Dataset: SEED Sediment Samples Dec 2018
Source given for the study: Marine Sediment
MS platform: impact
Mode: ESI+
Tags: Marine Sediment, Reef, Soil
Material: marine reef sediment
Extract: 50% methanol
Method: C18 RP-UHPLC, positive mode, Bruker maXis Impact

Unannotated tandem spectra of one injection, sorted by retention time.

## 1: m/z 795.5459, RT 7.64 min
peaks = {
    795.5440: 100
}

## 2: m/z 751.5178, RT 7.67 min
peaks = {
    226.9522: 1,
    751.5181: 100
}

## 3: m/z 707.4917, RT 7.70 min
peaks = {
    707.3479: 1,
    707.4918: 100
}

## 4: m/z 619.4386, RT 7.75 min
peaks = {
    331.9539: 2,
    393.9714: 3,
    413.9764: 2,
    415.9748: 2,
    455.9895: 3,
    475.9947: 5,
    477.9892: 7,
    540.0059: 17,
    558.0144: 6,
    619.4395: 100
}

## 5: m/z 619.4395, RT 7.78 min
peaks = {
    331.9559: 5,
    393.9722: 7,
    413.9778: 6,
    415.9736: 5,
    455.9890: 7,
    475.9918: 9,
    477.9908: 16,
    540.0071: 41,
    558.0157: 12,
    619.4393: 100
}

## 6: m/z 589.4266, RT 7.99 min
peaks = {
    200.9534: 3,
    307.2680: 2,
    589.4286: 100
}

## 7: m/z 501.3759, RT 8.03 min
peaks = {
    90.9762: 4,
    128.9543: 7,
    158.9646: 12,
    226.9485: 10,
    501.3764: 100
}

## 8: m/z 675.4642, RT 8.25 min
peaks = {
    90.9766: 4,
    128.9527: 5,
    158.9636: 4,
    200.9525: 34,
    216.9211: 4,
    336.9282: 9,
    675.4622: 100
}

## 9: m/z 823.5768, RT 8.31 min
peaks = {
    216.9222: 4,
    218.9209: 5,
    226.9486: 7,
    352.8974: 3,
    437.1856: 3,
    823.5721: 100
}

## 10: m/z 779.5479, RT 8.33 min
peaks = {
    90.9782: 2,
    158.9637: 3,
    197.0775: 2,
    200.9539: 2,
    216.9191: 2,
    226.9527: 2,
    242.9418: 2,
    401.3005: 4,
    511.2758: 2,
    779.5482: 100
}

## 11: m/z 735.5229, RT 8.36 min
peaks = {
    200.9512: 1,
    216.9226: 1,
    226.9497: 1,
    401.3025: 1,
    735.5234: 100
}

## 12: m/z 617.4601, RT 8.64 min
peaks = {
    331.9532: 5,
    393.9710: 7,
    413.9783: 5,
    415.9761: 7,
    455.9901: 10,
    475.9931: 7,
    477.9894: 19,
    540.0063: 58,
    558.0149: 18,
    617.4588: 100
}

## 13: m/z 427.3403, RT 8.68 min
peaks = {
    90.9765: 24,
    158.9642: 19,
    184.8889: 19,
    226.9593: 5,
    427.3391: 100
}

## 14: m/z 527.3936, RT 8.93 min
peaks = {
    184.8895: 6,
    200.9501: 11,
    252.8774: 3,
    525.2846: 9,
    525.3640: 3,
    527.3931: 100
}

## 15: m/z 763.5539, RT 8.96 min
peaks = {
    158.9643: 11,
    200.9535: 6,
    216.9234: 14,
    218.9225: 4,
    226.9520: 29,
    286.9102: 4,
    294.9455: 3,
    352.9017: 7,
    420.8833: 3,
    763.5541: 100
}

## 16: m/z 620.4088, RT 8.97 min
peaks = {
    351.9584: 11,
    393.9696: 20,
    413.9792: 14,
    415.9739: 15,
    455.9876: 22,
    475.9943: 20,
    477.9880: 47,
    540.0070: 100,
    541.0089: 13,
    558.0178: 33
}

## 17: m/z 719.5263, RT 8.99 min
peaks = {
    174.9524: 3,
    200.9518: 3,
    226.9522: 4,
    242.9386: 2,
    252.8727: 2,
    310.8358: 2,
    310.9279: 2,
    320.8653: 4,
    378.9158: 3,
    719.5289: 100
}

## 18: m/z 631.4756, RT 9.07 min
peaks = {
    90.9785: 4,
    158.9628: 6,
    174.9524: 4,
    226.9530: 15,
    252.8780: 3,
    362.8513: 4,
    631.4764: 100
}

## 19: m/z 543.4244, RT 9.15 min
peaks = {
    184.8866: 3,
    185.8914: 2,
    200.9538: 34,
    226.8741: 2,
    252.8801: 4,
    256.2651: 6,
    294.8658: 3,
    320.8579: 2,
    541.5444: 2,
    543.4250: 100
}

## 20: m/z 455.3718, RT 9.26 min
peaks = {
    184.8896: 23,
    252.8757: 6,
    455.3716: 100
}

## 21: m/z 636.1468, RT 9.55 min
peaks = {
    90.9768: 14,
    158.9638: 38,
    226.8776: 10,
    226.9514: 100,
    283.2628: 14,
    294.8658: 14,
    311.2935: 18,
    362.8510: 12,
    633.1537: 13,
    636.1426: 51
}

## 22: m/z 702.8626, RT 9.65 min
peaks = {
    90.9754: 12,
    158.9640: 28,
    200.9515: 14,
    216.9254: 5,
    226.9522: 100,
    294.9429: 5,
    362.8529: 5,
    362.9282: 18,
    430.9124: 7
}

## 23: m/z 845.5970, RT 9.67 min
peaks = {
    90.9751: 1,
    158.9645: 2,
    174.9527: 1,
    200.9529: 5,
    226.9525: 7,
    232.9140: 1,
    310.9292: 2,
    336.9237: 2,
    844.0776: 1,
    845.5990: 100
}

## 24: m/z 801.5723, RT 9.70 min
peaks = {
    90.9758: 1,
    158.9637: 2,
    200.9517: 3,
    226.9509: 6,
    326.9005: 1,
    336.9279: 1,
    362.9267: 1,
    394.8885: 1,
    799.4796: 1,
    801.5708: 100
}

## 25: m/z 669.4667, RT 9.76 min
peaks = {
    90.9771: 17,
    158.9642: 21,
    190.9246: 6,
    200.9527: 57,
    216.9220: 8,
    226.9511: 45,
    311.2936: 8,
    336.9261: 6,
    667.4132: 6,
    669.4665: 100
}

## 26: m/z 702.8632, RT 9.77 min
peaks = {
    90.9764: 7,
    158.9636: 23,
    200.9536: 8,
    226.9517: 100,
    227.9573: 6,
    294.8633: 5,
    362.8504: 6,
    362.9265: 18,
    430.9100: 6
}

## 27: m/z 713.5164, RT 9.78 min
peaks = {
    158.9646: 2,
    174.9548: 1,
    200.9529: 1,
    216.9241: 2,
    226.9527: 2,
    310.9283: 1,
    513.3533: 1,
    713.5176: 100
}

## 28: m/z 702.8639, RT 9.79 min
peaks = {
    90.9755: 5,
    158.9634: 33,
    200.9518: 11,
    216.9220: 5,
    226.9518: 100,
    227.9565: 5,
    294.8663: 4,
    294.9395: 6,
    362.9266: 6,
    430.9207: 5
}

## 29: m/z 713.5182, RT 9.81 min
peaks = {
    90.9774: 2,
    158.9652: 4,
    200.9505: 7,
    216.9209: 3,
    226.9523: 5,
    310.9317: 2,
    378.9174: 2,
    711.4086: 2,
    711.4493: 2,
    713.5180: 100
}

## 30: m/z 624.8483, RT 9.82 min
peaks = {
    226.9511: 6,
    477.9843: 5,
    540.0066: 12,
    622.0281: 100,
    623.0318: 15
}
